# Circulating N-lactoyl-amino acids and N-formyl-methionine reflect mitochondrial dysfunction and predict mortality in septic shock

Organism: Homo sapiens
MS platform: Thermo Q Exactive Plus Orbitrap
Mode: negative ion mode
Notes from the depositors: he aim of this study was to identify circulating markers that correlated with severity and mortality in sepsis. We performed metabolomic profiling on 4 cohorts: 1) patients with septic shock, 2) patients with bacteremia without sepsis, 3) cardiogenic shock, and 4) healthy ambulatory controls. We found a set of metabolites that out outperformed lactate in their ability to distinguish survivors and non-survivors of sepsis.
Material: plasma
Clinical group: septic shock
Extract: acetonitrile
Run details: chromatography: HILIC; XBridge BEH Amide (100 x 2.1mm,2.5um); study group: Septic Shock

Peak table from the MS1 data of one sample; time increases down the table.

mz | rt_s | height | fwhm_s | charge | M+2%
73.030 | 87 | 9.2e5 | 5 | - | -
203.869 | 87 | 8.0e5 | 3 | - | -
232.059 | 87 | 7.6e5 | 5 | 2 | -
149.945 | 87 | 7.2e5 | 3 | - | -
291.125 | 87 | 6.1e5 | 5 | - | -
103.957 | 87 | 5.7e5 | 5 | - | -
311.952 | 87 | 4.8e5 | 5 | - | -
583.256 | 87 | 4.7e5 | 3 | - | -
298.247 | 87 | 4.1e5 | 5 | - | -
126.017 | 87 | 2.3e5 | 14 | - | -
313.949 | 87 | 2.2e5 | 5 | - | -
285.954 | 87 | 1.4e5 | 5 | - | -
587.432 | 87 | 1.1e5 | 7 | - | -
188.010 | 87 | 8.3e4 | 6 | - | -
209.082 | 88 | 6.5e5 | 12 | 1 | -
173.987 | 88 | 6.5e5 | 6 | - | -
127.897 | 88 | 5.5e5 | 6 | - | -
87.045 | 88 | 5.1e5 | 8 | - | -
269.212 | 88 | 4.6e5 | 7 | - | -
389.197 | 88 | 4.3e5 | 6 | - | -
185.155 | 88 | 3.8e5 | 5 | - | -
417.192 | 88 | 3.7e5 | 6 | - | -
267.197 | 88 | 3.5e5 | 6 | - | -
892.608 | 88 | 3.2e5 | 5 | 1 | -
242.013 | 88 | 3.1e5 | 7 | - | -
283.957 | 88 | 3.0e5 | 6 | - | -
248.973 | 88 | 2.9e5 | 6 | - | -
237.077 | 88 | 2.5e5 | 7 | - | -
219.139 | 88 | 2.1e5 | 3 | - | -
183.103 | 88 | 1.7e5 | 7 | - | -
118.981 | 88 | 1.7e5 | 3 | - | -
158.939 | 88 | 1.6e5 | 6 | - | -
890.591 | 88 | 1.6e5 | 5 | - | -
294.215 | 88 | 1.5e5 | 6 | - | -
311.096 | 88 | 1.3e5 | 5 | - | -
249.094 | 88 | 1.3e5 | 8 | - | -
300.262 | 88 | 1.3e5 | 5 | - | -
313.120 | 88 | 1.2e5 | 14 | - | -
271.228 | 90 | 6.9e5 | 8 | - | -
142.051 | 90 | 6.0e5 | 7 | - | -
221.155 | 90 | 6.0e5 | 7 | - | -
181.992 | 90 | 5.8e5 | 6 | - | -
433.223 | 90 | 4.0e5 | 5 | - | -
431.207 | 90 | 3.8e5 | 6 | - | -
222.090 | 90 | 3.8e5 | 5 | - | -
257.046 | 90 | 3.0e5 | 5 | - | -
327.160 | 90 | 2.9e5 | 8 | - | -
852.613 | 90 | 2.8e5 | 5 | 1 | -
422.182 | 90 | 2.4e5 | 3 | - | -
243.197 | 90 | 2.4e5 | 10 | - | -
149.133 | 90 | 2.1e5 | 5 | - | -
847.560 | 90 | 1.8e5 | 7 | - | -
207.066 | 90 | 1.8e5 | 8 | - | -
851.595 | 90 | 1.1e5 | 8 | - | -
183.139 | 91 | 1.0e6 | 7 | 1 | -
130.931 | 91 | 9.4e5 | 10 | - | -
236.105 | 91 | 6.7e5 | 6 | - | -
241.181 | 91 | 6.3e5 | 8 | 1 | -
132.929 | 91 | 4.6e5 | 10 | - | -
823.561 | 91 | 4.4e5 | 7 | 1 | -
173.072 | 91 | 3.8e5 | 9 | - | -
838.561 | 91 | 3.7e5 | 5 | 1 | -
137.024 | 91 | 3.7e5 | 8 | - | -
191.108 | 91 | 2.5e5 | 13 | - | -
162.020 | 91 | 2.4e5 | 6 | - | -
473.364 | 91 | 2.4e5 | 8 | - | -
309.171 | 91 | 2.2e5 | 7 | - | -
825.579 | 91 | 2.1e5 | 8 | - | -
826.598 | 91 | 1.9e5 | 6 | - | -
121.066 | 91 | 1.9e5 | 6 | - | -
571.437 | 91 | 1.9e5 | 8 | 1 | -
245.093 | 91 | 1.8e5 | 5 | - | -
220.147 | 91 | 1.6e5 | 6 | - | -
521.421 | 91 | 1.1e5 | 8 | - | -
378.192 | 91 | 1.1e5 | 5 | - | -
405.192 | 91 | 9.2e4 | 9 | - | -
545.421 | 91 | 9.2e4 | 7 | - | -
269.139 | 91 | 9.0e4 | 6 | - | -
547.437 | 91 | 7.3e4 | 7 | - | -
844.607 | 92 | 9.5e5 | 9 | 1 | 16
595.495 | 92 | 9.1e5 | 9 | 1 | -
239.165 | 92 | 9.0e5 | 7 | 1 | -
790.538 | 92 | 7.6e5 | 5 | 1 | -
774.544 | 92 | 6.8e5 | 5 | 1 | -
722.513 | 92 | 6.7e5 | 5 | - | -
750.544 | 92 | 6.5e5 | 6 | 1 | -
435.202 | 92 | 6.4e5 | 10 | 1 | -
329.176 | 92 | 5.0e5 | 6 | 1 | -
445.332 | 92 | 4.8e5 | 7 | 1 | -
772.529 | 92 | 4.3e5 | 6 | 1 | -
292.101 | 92 | 3.7e5 | 6 | - | -
776.559 | 92 | 3.5e5 | 5 | - | -
402.192 | 92 | 3.3e5 | 6 | 1 | -
592.466 | 92 | 3.2e5 | 9 | - | -
135.056 | 92 | 3.0e5 | 12 | - | -
814.561 | 92 | 2.7e5 | 7 | 1 | -
788.522 | 92 | 2.5e5 | 5 | - | -
443.317 | 92 | 2.1e5 | 7 | - | -
519.406 | 92 | 2.1e5 | 9 | - | -
517.390 | 92 | 1.9e5 | 9 | - | -
147.118 | 92 | 1.8e5 | 6 | - | -
146.926 | 92 | 1.4e5 | 8 | - | -
447.349 | 92 | 1.3e5 | 7 | - | -
607.458 | 92 | 1.2e5 | 8 | - | -
444.203 | 92 | 1.2e5 | 6 | - | -
491.375 | 92 | 1.2e5 | 8 | - | -
493.390 | 92 | 1.2e5 | 9 | - | -
144.992 | 92 | 1.1e5 | 6 | - | -
471.348 | 92 | 9.7e4 | 9 | - | -
567.463 | 92 | 9.7e4 | 8 | - | -
565.447 | 92 | 8.1e4 | 5 | - | -
90.732 | 92 | 5.7e4 | 5 | - | -
799.561 | 93 | 9.0e5 | 8 | 1 | -
85.005 | 93 | 5.4e5 | 23 | - | -
429.301 | 93 | 4.3e5 | 6 | - | -
162.056 | 93 | 3.2e5 | 5 | - | -
605.406 | 93 | 3.2e5 | 6 | - | -
90.734 | 93 | 2.7e5 | 6 | - | -
284.223 | 93 | 2.6e5 | 5 | - | -
726.545 | 93 | 2.3e5 | 5 | - | -
724.527 | 93 | 2.1e5 | 5 | - | -
609.474 | 93 | 1.9e5 | 7 | - | -
279.996 | 93 | 1.9e5 | 7 | - | -
171.012 | 93 | 1.2e5 | 5 | - | -
90.845 | 93 | 1.1e5 | 6 | - | -
417.301 | 93 | 8.5e4 | 5 | - | -
152.986 | 93 | 7.9e4 | 6 | - | -
148.924 | 93 | 6.6e4 | 6 | - | -
195.033 | 93 | 6.1e4 | 6 | - | -
387.182 | 94 | 9.0e5 | 6 | 1 | -
155.108 | 94 | 7.4e5 | 7 | - | -
714.508 | 94 | 6.8e5 | 5 | 1 | -
385.168 | 94 | 6.6e5 | 8 | 1 | -
362.116 | 94 | 5.8e5 | 7 | 1 | -
246.075 | 94 | 5.8e5 | 6 | 2 | -
742.540 | 94 | 5.1e5 | 5 | 1 | -
352.057 | 94 | 4.3e5 | 5 | - | -
225.125 | 94 | 3.8e5 | 6 | - | -
149.097 | 94 | 3.7e5 | 6 | - | -
180.103 | 94 | 3.3e5 | 5 | - | -
161.097 | 94 | 2.4e5 | 12 | - | -
827.596 | 94 | 1.7e5 | 10 | 1 | -
467.374 | 94 | 1.5e5 | 7 | - | -
214.108 | 94 | 1.3e5 | 5 | - | -
445.191 | 94 | 1.1e5 | 6 | - | -
219.066 | 94 | 8.6e4 | 12 | - | -
223.112 | 94 | 8.5e4 | 6 | - | -
505.354 | 94 | 8.4e4 | 5 | - | -
153.056 | 94 | 8.0e4 | 8 | - | -
156.067 | 95 | 9.5e5 | 5 | - | -
148.040 | 95 | 8.9e5 | 6 | - | -
215.165 | 95 | 7.8e5 | 6 | - | -
315.254 | 95 | 7.3e5 | 6 | - | -
115.076 | 95 | 6.3e5 | 8 | - | -
232.119 | 95 | 5.3e5 | 5 | - | -
121.102 | 95 | 3.8e5 | 5 | - | -
327.218 | 95 | 3.0e5 | 5 | - | -
199.098 | 95 | 2.3e5 | 6 | - | -
194.046 | 95 | 2.3e5 | 4 | - | -
223.061 | 95 | 1.8e5 | 9 | - | -
539.432 | 95 | 1.7e5 | 7 | 1 | -
455.247 | 95 | 1.7e5 | 6 | - | -
146.082 | 95 | 1.6e5 | 5 | - | -
404.150 | 95 | 1.5e5 | 5 | - | -
463.343 | 95 | 1.4e5 | 8 | - | -
509.385 | 95 | 1.4e5 | 8 | - | -
507.369 | 95 | 1.3e5 | 8 | - | -
489.359 | 95 | 1.3e5 | 7 | - | -
465.359 | 95 | 1.1e5 | 6 | - | -
112.040 | 95 | 9.1e4 | 8 | - | -
437.327 | 95 | 8.2e4 | 5 | - | -
225.077 | 95 | 7.6e4 | 12 | - | -
195.103 | 95 | 7.4e4 | 14 | - | -
255.114 | 95 | 5.8e4 | 9 | - | -
122.025 | 95 | 5.5e4 | 30 | - | -
885.550 | 97 | 7.6e5 | 4 | 1 | -
221.082 | 97 | 7.3e5 | 6 | - | -
163.040 | 97 | 7.1e5 | 5 | - | -
280.622 | 97 | 6.0e5 | 5 | 2 | -
537.416 | 97 | 6.0e5 | 6 | 1 | -
509.288 | 97 | 5.8e5 | 4 | - | -
759.566 | 97 | 5.8e5 | 5 | 1 | -
441.159 | 97 | 4.8e5 | 5 | - | -
303.054 | 97 | 4.7e5 | 5 | - | -
84.951 | 97 | 4.1e5 | 6 | - | -
507.273 | 97 | 3.8e5 | 4 | - | -
253.145 | 97 | 3.8e5 | 4 | - | -
163.076 | 97 | 3.8e5 | 10 | - | -
433.223 | 97 | 3.4e5 | 6 | - | -
184.017 | 97 | 3.3e5 | 4 | - | -
435.239 | 97 | 3.2e5 | 4 | - | -
209.118 | 97 | 3.1e5 | 6 | - | -
359.186 | 97 | 2.9e5 | 5 | - | -
128.035 | 97 | 2.9e5 | 7 | - | -
354.138 | 97 | 2.6e5 | 4 | - | -
173.118 | 97 | 2.6e5 | 7 | - | -
373.166 | 97 | 2.5e5 | 6 | - | -
277.145 | 97 | 2.5e5 | 7 | - | -
201.150 | 97 | 2.4e5 | 4 | - | -
188.951 | 97 | 2.1e5 | 4 | - | -
